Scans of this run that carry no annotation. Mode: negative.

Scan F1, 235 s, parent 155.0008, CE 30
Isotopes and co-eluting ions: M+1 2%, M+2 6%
59.0127	999

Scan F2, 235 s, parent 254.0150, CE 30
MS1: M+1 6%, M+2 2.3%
61.9872	999;
172.0971	37

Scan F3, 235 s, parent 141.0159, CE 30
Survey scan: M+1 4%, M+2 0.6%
59.0127	999;
96.9590	72;
132.0103	42;
134.1127	49;
141.0199	547

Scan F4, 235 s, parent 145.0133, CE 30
61.9874	562;
86.0347	467;
86.0688	498;
87.0077	556;
93.0493	525;
99.0805	492;
101.0598	866;
101.0708	569;
115.0025	999;
145.0142	633

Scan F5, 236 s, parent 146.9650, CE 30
61.9556	27;
61.9873	999;
146.9647	26

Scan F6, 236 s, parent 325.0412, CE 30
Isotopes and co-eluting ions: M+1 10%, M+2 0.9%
151.0253	999

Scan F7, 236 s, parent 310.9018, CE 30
274.8807	999;
292.8913	560

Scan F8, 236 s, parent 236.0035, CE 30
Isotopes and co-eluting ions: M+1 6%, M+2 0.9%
59.0127	26;
61.9872	339;
151.0252	999

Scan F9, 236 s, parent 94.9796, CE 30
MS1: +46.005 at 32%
76.9689	999;
79.9563	97;
94.9797	762

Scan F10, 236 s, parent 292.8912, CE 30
232.9244	166;
274.8808	999;
292.8914	227

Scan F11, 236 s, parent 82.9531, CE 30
66.9581	38;
82.9531	999

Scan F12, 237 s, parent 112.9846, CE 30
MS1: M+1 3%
68.9947	999;
112.9844	74

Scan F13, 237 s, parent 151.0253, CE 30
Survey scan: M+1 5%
108.0193	139;
151.0252	999

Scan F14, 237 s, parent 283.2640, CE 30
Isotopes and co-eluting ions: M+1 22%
282.9561	9;
283.1101	18;
283.2640	999

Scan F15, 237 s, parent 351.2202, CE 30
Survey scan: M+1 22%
137.0347	62;
151.0254	35;
176.9288	41;
194.9392	28;
255.2329	999;
269.2118	35;
269.2482	72;
273.1949	637;
274.8809	70;
283.2629	27;
292.8912	77;
314.8725	25;
332.8443	77;
351.2175	274

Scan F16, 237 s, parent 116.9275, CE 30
59.0128	14;
71.0491	14;
73.0284	28;
99.9248	101;
116.9276	999

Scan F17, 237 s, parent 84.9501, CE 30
68.9552	32;
84.9501	999

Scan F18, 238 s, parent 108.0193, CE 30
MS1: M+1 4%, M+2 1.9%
65.9974	9;
108.0193	999

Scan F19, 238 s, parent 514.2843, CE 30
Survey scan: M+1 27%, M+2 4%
513.5250	5;
514.2841	999

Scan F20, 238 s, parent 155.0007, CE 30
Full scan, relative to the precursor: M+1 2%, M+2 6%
59.0127	999

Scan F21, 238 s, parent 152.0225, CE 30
108.0193	198;
109.0163	134;
109.0226	606;
152.0229	999

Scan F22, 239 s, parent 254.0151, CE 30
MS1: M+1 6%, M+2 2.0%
61.9872	999;
172.0970	35

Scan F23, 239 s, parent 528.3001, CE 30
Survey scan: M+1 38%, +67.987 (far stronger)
78.9431	189;
122.9747	999;
151.0253	492;
167.0564	225;
178.8024	231;
253.2836	246;
304.7008	237;
383.2047	232;
440.6603	206

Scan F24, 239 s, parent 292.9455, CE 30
232.9244	170;
274.8808	999

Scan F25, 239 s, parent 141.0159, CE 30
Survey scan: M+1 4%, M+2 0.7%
59.0127	999;
74.0453	40;
104.1045	44;
105.9632	41;
141.0197	426

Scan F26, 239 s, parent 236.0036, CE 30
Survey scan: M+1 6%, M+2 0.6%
59.0127	22;
61.9872	342;
151.0252	999

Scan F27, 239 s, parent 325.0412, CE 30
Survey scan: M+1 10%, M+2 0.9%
151.0253	999

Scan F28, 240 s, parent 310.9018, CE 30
232.9244	24;
274.8807	999;
292.8913	564

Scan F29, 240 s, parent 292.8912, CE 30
232.9244	170;
274.8808	999;
292.8914	234

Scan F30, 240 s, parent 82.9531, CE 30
66.9581	40;
82.9531	999

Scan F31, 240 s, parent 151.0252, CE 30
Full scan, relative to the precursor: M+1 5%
108.0193	137;
151.0253	999

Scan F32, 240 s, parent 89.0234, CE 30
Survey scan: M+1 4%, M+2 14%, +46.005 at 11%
58.9845	6;
62.0025	13;
71.0127	23;
87.0076	20;
89.0233	999

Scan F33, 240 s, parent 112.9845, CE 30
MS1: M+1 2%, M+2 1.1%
68.9946	999;
112.9843	66

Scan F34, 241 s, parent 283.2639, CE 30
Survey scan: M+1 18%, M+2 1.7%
283.1105	19;
283.2641	999

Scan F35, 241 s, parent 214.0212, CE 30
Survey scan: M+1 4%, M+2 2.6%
61.9872	999;
74.0236	27;
151.0252	655

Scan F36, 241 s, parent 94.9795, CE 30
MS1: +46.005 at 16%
76.9690	999;
79.9563	171;
94.9797	988

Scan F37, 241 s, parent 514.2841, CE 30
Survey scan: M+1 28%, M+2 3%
514.2842	999

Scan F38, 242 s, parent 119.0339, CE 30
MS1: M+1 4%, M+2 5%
59.0127	274;
61.9874	114;
64.0514	112;
79.9563	999

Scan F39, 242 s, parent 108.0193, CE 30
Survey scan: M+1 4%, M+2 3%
65.9974	9;
108.0193	999

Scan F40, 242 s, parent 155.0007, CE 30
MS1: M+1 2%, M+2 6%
58.9834	29;
59.0127	999

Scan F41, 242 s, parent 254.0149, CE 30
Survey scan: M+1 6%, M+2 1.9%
61.9872	999;
172.0970	29

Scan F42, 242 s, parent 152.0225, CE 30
108.0194	181;
109.0164	133;
109.0227	585;
152.0230	999

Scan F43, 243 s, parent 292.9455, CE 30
232.9243	157;
274.8807	999

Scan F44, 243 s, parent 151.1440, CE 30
108.0193	999;
151.1413	38

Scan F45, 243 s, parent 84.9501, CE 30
68.9552	33;
84.9502	999

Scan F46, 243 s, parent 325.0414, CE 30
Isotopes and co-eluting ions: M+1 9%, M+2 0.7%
151.0251	999

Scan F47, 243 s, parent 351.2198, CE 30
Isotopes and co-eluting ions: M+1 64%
176.9288	58;
194.9390	44;
229.8219	21;
255.2327	999;
269.2122	40;
269.2482	58;
273.1947	604;
274.8808	74;
292.8915	65;
300.0526	20;
307.1835	33;
314.8738	34;
332.8440	82;
351.2171	275

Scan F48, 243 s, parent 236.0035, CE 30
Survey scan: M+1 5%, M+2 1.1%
59.0127	23;
61.9872	365;
151.0252	999

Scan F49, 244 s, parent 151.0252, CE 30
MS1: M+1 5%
108.0193	136;
151.0253	999

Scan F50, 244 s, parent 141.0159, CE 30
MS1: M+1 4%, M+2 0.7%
59.0127	999;
59.8941	34;
65.0299	34;
79.9095	43;
113.9880	39;
141.0199	315

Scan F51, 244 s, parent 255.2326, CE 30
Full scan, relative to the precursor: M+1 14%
61.9872	60;
151.0255	10;
154.9465	75;
172.9572	78;
173.0073	14;
176.9285	5;
194.9393	11;
236.8959	6;
255.2327	999

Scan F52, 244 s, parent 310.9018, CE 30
232.9242	22;
274.8809	999;
292.8914	560

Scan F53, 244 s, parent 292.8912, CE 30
232.9243	170;
274.8807	999;
292.8913	228

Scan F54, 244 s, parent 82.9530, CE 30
66.9581	36;
82.9531	999

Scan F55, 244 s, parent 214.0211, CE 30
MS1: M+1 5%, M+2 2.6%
61.9872	999;
74.0237	20;
151.0253	641

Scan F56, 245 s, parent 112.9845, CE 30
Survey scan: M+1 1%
68.9946	999;
112.9843	72

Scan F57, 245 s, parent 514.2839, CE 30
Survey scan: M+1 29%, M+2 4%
513.5250	6;
514.2839	999

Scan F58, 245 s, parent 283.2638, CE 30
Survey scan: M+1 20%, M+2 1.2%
282.9558	9;
283.1101	20;
283.2639	999

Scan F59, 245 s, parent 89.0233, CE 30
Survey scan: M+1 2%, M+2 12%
62.0025	13;
71.0128	22;
87.0077	19;
89.0233	999

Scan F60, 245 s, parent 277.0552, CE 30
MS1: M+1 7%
103.0390	356;
151.0252	999;
176.9285	79;
194.9392	124

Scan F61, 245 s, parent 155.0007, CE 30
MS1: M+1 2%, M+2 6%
58.9834	25;
59.0127	999

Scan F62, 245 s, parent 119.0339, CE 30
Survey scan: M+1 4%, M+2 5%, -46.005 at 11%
59.0127	301;
79.9563	999

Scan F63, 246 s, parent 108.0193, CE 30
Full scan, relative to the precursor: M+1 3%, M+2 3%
65.9974	10;
108.0193	999

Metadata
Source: Mus musculus
MS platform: Thermo Q Exactive HF-X Orbitrap
Sample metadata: method: HILIC negative mode; treatment: fed (control); material: Liver; genotype: wild type; extract: acetonitrile/methanol/water 4/4/2
Study: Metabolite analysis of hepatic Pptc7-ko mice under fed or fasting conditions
